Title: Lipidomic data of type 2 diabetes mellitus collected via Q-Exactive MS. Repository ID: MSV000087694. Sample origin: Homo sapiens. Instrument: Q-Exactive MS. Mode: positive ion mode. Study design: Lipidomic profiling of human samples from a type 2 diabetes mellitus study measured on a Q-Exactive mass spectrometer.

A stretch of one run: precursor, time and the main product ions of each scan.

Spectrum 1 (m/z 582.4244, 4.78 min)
59.0612[0.02]
60.0816[0.03]
73.0290[0.03]
86.0971[0.11]
104.1075[0.03]
125.0001[0.06]
184.0733[1.00]
297.1228[0.11]
524.3710[0.26]
525.3689[0.02]

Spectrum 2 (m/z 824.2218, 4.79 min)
70.0221[0.04]
92.0224[0.06]
184.0733[0.15]
413.2668[0.12]
433.2496[0.02]
498.1498[0.14]
557.1636[0.24]
571.1815[0.17]
572.1856[0.02]
630.1925[1.00]
630.2993[0.02]
631.1970[0.17]

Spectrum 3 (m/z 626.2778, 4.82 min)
92.0225[0.03]
217.0179[1.00]
238.9999[0.04]
396.2725[0.11]
432.2490[0.26]
433.2502[0.03]

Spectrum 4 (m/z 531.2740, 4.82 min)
91.0547[0.03]
92.0202[0.03]
104.1072[0.03]
119.0858[1.00]
120.0890[0.05]
133.0650[0.15]
531.2808[0.06]

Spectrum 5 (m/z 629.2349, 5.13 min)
73.0291[0.04]
89.0602[0.03]
92.0183[0.02]
92.0232[0.05]
116.9682[0.02]
195.0366[0.03]
299.1414[0.03]
331.1028[1.00]
332.1053[0.10]
343.1022[0.35]
403.1313[0.02]
498.1468[0.02]
629.2341[0.40]

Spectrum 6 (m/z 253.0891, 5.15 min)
59.0612[1.00]
108.9270[0.26]
116.9683[0.40]
132.9631[0.08]
150.9559[0.04]
168.9840[0.14]
193.0033[0.04]
195.0363[0.38]

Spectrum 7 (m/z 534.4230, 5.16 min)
92.0209[0.02]
116.9683[1.00]
134.9786[0.11]
152.9888[0.06]
195.0362[0.90]
196.0400[0.03]
237.0829[0.95]
238.0867[0.03]
298.3467[0.43]
299.3483[0.04]

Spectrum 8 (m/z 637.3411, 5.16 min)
57.0708[0.12]
67.0548[0.03]
83.0498[0.02]
92.0190[0.08]
116.9690[0.02]
143.0856[0.05]
147.1172[0.11]
165.0311[1.00]
173.0365[0.10]
184.0736[0.03]
195.0372[0.04]
217.0186[0.05]
229.0977[0.03]
239.0836[0.03]
241.0624[0.20]
297.1251[0.25]
337.0248[0.03]
353.1875[0.54]
354.1939[0.06]
443.3127[0.04]
525.2139[0.09]
581.2832[0.21]
637.3417[0.98]

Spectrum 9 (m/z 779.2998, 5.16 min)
92.0200[0.04]
116.9683[0.18]
195.0363[0.25]
271.1439[0.04]
298.3463[0.07]
299.1390[1.00]
300.1426[0.05]
463.1573[0.04]
475.1570[0.03]
585.2666[0.03]

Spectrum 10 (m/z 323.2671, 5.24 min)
62.9825[0.12]
79.8764[0.02]
80.8746[0.02]
83.0223[1.00]
92.0199[0.11]
92.0253[0.03]
123.1180[0.03]
133.1009[0.03]
240.2681[0.06]
263.2347[0.13]
323.2670[0.59]

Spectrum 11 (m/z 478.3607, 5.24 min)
57.0708[0.02]
88.0763[0.05]
116.9683[0.66]
134.9783[0.02]
152.9893[0.02]
195.0362[1.00]
196.0400[0.03]
284.3312[0.22]

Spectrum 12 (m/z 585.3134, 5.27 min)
73.0290[0.03]
92.0228[0.02]
116.9683[0.71]
134.9783[0.02]
195.0362[1.00]
196.0399[0.02]
271.1440[0.04]
299.1390[0.71]
300.1419[0.05]

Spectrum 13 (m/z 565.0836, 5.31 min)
89.0602[0.08]
116.9683[0.64]
118.9838[0.04]
133.0862[0.05]
134.9787[0.03]
137.0457[0.02]
159.0151[0.03]
161.0308[0.02]
184.8562[0.03]
195.0362[1.00]
196.0395[0.02]
268.9496[0.08]
310.9971[0.06]
329.0066[0.08]
353.0431[0.03]
371.0543[0.68]
372.0580[0.03]
547.3310[0.03]

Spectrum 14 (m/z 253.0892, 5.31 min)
59.0612[1.00]
92.0205[0.04]
108.9269[0.29]
116.9683[0.44]
126.9373[0.05]
132.9629[0.07]
168.9841[0.17]
195.0361[0.42]
211.0316[0.03]

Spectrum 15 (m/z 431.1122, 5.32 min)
60.0816[0.03]
67.0551[0.03]
69.0706[0.03]
81.0706[0.08]
83.0862[0.03]
93.0703[0.03]
95.0860[0.04]
109.1016[0.03]
116.9682[1.00]
134.9787[0.09]
195.0361[0.94]
228.1953[0.03]
237.0827[0.72]
321.7004[0.02]
342.8099[0.02]

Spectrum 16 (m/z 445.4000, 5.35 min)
59.0613[0.56]
60.0564[0.06]
60.0816[1.00]
81.0706[0.04]
95.0860[0.04]
173.1324[0.02]
410.2879[0.11]

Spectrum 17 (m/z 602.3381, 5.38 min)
81.0192[0.71]
92.0212[0.02]
94.0270[0.29]
95.0348[0.02]
108.0423[0.07]
122.0577[0.02]
136.0735[0.02]
150.0893[0.08]
164.1047[0.10]
178.1203[0.09]
184.0734[0.02]
192.1361[0.08]
206.1516[0.09]
217.0181[1.00]
220.1666[0.05]
221.1749[0.92]
222.1810[0.10]
248.1619[0.06]
249.1700[0.03]
250.1776[0.95]
251.1808[0.06]
266.1728[0.37]
362.3046[0.17]
406.2924[0.12]
408.3077[0.17]

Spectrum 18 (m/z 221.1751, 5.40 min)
58.0659[0.11]
81.0192[1.00]
90.9772[0.04]
91.0547[0.07]
92.0235[0.04]
94.0268[0.58]
95.0349[0.03]
98.9756[0.06]
105.0704[0.05]
107.0864[0.03]
108.0424[0.11]
111.0752[0.02]
118.9840[0.36]
119.0493[0.15]
119.0855[0.04]
122.0574[0.03]
135.0442[0.05]
136.0732[0.05]
140.0020[0.04]
150.0896[0.04]
161.0309[0.06]
161.1324[0.05]
163.0394[0.05]
164.1052[0.06]
178.1215[0.23]
213.0439[0.03]

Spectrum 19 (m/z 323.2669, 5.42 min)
62.9826[0.05]
69.0706[0.04]
83.0223[1.00]
92.0241[0.03]
109.1016[0.03]
142.0042[0.02]
240.2684[0.37]
263.2343[0.19]
283.2761[0.04]
323.2666[0.57]

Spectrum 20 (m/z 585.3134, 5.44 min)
73.0291[0.03]
116.9683[0.71]
134.9783[0.02]
152.9892[0.03]
195.0362[1.00]
196.0401[0.02]
299.1391[0.37]
300.1433[0.02]

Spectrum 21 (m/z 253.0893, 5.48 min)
59.0613[1.00]
92.0219[0.03]
108.9269[0.22]
116.9683[0.41]
126.9378[0.05]
132.9630[0.08]
150.9564[0.02]
168.9839[0.15]
193.0031[0.03]
195.0363[0.43]
211.0315[0.03]

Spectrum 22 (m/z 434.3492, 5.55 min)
59.0612[0.16]
60.0816[0.14]
137.0459[1.00]

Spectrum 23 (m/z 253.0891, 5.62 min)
59.0613[1.00]
108.9269[0.28]
116.9684[0.48]
126.9372[0.04]
132.9630[0.09]
168.9841[0.19]
193.0027[0.04]
195.0363[0.47]

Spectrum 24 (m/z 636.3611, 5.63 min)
116.9682[0.70]
195.0361[1.00]
217.0172[0.05]

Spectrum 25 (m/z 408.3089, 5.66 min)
81.0192[1.00]
94.0269[0.40]
95.0349[0.05]
108.0422[0.09]
122.0580[0.05]
136.0733[0.11]
137.0812[0.04]
150.0889[0.12]
151.0968[0.03]
164.1043[0.11]
178.1202[0.15]
192.1358[0.09]
206.1517[0.12]
220.1674[0.08]
221.1750[0.80]
222.1789[0.07]
236.1613[0.03]
248.1619[0.04]
250.1776[0.82]
251.1819[0.06]
266.1725[0.19]
362.3032[0.11]

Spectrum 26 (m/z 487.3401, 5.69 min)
59.0613[0.03]
81.0702[0.04]
100.1124[0.12]
109.1013[0.02]
181.0097[0.08]
189.0889[0.18]
191.1034[0.05]
207.0984[0.05]
209.1150[0.08]
245.1494[0.06]
263.1612[0.15]
265.1765[0.02]
301.2135[0.04]
303.2289[0.05]
321.2400[1.00]
322.2418[0.07]
445.0214[0.02]
445.2592[0.02]
487.3362[0.58]

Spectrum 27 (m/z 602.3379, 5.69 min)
81.0192[0.47]
94.0268[0.17]
104.1074[0.05]
122.0581[0.03]
136.0733[0.04]
150.0891[0.05]
164.1045[0.05]
178.1197[0.07]
184.0733[0.07]
192.1359[0.04]
206.1519[0.06]
217.0180[1.00]
220.1674[0.08]
221.1750[0.59]
222.1807[0.05]
249.1691[0.04]
250.1777[0.46]
251.1806[0.05]
266.1720[0.11]
362.3029[0.11]

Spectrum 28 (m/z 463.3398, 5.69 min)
59.0612[0.05]
81.0703[0.03]
95.0858[0.04]
159.0277[1.00]
183.0991[0.40]
211.1304[0.05]
303.2292[0.11]
423.2731[0.28]

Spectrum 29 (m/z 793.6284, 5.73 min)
81.0192[0.88]
86.0970[0.03]
92.0235[0.02]
94.0269[0.29]
95.0346[0.02]
108.0424[0.09]
122.0579[0.06]
136.0733[0.10]
150.0888[0.14]
164.1049[0.15]
178.1203[0.11]
184.0732[0.14]
192.1362[0.07]
206.1520[0.13]
220.1669[0.13]
221.1749[1.00]
221.1968[0.03]
222.1810[0.10]
236.1614[0.03]
248.1618[0.08]
249.1691[0.07]
250.1775[0.97]
251.1803[0.03]
266.1725[0.31]
294.1674[0.08]
362.3037[0.17]
408.3080[0.17]

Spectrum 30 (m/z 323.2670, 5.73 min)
62.9825[0.17]
69.0706[0.02]
83.0222[1.00]
83.0862[0.02]
92.0195[0.03]
210.9984[0.02]
240.2683[0.16]
263.2346[0.16]
282.2790[0.11]
283.2742[0.05]
323.2668[0.53]

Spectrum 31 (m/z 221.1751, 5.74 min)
58.0659[0.03]
59.0612[0.03]
81.0192[1.00]
90.9772[0.04]
94.0269[0.69]
95.0347[0.07]
98.9759[0.22]
108.0424[0.14]
116.9862[0.10]
118.9841[0.14]
119.0495[0.03]
122.0579[0.07]
136.0735[0.07]
150.0889[0.12]
161.0306[0.02]
161.1325[0.03]
164.1046[0.12]
178.1207[0.12]
192.1363[0.06]

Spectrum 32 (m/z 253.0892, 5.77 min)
59.0613[1.00]
108.9270[0.04]
116.9683[0.33]
168.9840[0.03]
195.0363[0.42]

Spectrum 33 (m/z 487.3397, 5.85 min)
57.0708[0.06]
59.0612[0.21]
60.0816[0.33]
62.0472[0.04]
92.0213[0.16]
95.0856[0.06]
237.1461[0.10]
245.1511[0.19]
247.1662[0.05]
263.1607[0.06]
265.1762[0.07]
456.3633[0.05]
464.8391[0.05]
487.3363[1.00]

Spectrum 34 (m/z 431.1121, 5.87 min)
60.0817[0.05]
71.0863[0.03]
85.0653[0.03]
109.1019[0.02]
116.9683[1.00]
120.0814[0.02]
134.9788[0.08]
174.1485[0.02]
195.0362[0.78]
237.0829[0.72]
297.2787[0.03]

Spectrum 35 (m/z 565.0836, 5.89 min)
60.0815[0.02]
89.0603[0.08]
104.1074[0.02]
116.9683[0.59]
118.9837[0.04]
133.0859[0.03]
134.9787[0.03]
159.0148[0.04]
184.8560[0.03]
192.8970[0.03]
195.0362[1.00]
268.9495[0.06]
310.9963[0.06]
329.0070[0.08]
353.0438[0.03]
371.0543[0.68]
372.0574[0.03]

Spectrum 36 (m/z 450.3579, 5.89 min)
57.0707[0.03]
59.0612[0.16]
60.0816[1.00]
71.0863[0.07]
89.0602[0.03]
92.0197[0.03]
149.0234[0.22]
150.0271[0.03]
167.0341[0.03]

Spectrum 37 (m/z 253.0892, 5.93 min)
59.0612[1.00]
108.9269[0.27]
116.9683[0.46]
126.9371[0.05]
132.9629[0.08]
150.9561[0.03]
168.9841[0.18]
195.0361[0.44]
211.0310[0.03]

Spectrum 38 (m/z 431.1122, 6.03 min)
57.0709[0.02]
60.0816[0.06]
95.0860[0.03]
116.9683[1.00]
134.9786[0.06]
152.9886[0.03]
195.0362[0.89]
196.0397[0.02]
237.0829[0.91]
413.3429[0.03]

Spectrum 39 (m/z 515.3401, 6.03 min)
57.0708[0.05]
59.0612[1.00]
60.0817[0.08]
71.0864[0.06]
85.1017[0.04]
101.0601[0.03]
111.0444[0.03]
129.0548[0.03]
147.0648[0.02]
289.0959[0.02]
345.1611[0.09]
401.2244[0.17]
457.2868[0.15]

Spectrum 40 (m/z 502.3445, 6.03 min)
57.0707[0.05]
133.0649[0.08]
177.0912[0.07]
289.0986[0.17]
345.1614[0.43]
346.1633[0.04]
401.2238[1.00]
401.2776[0.02]
402.2260[0.08]
457.2869[0.59]
458.2889[0.07]
502.3397[0.09]
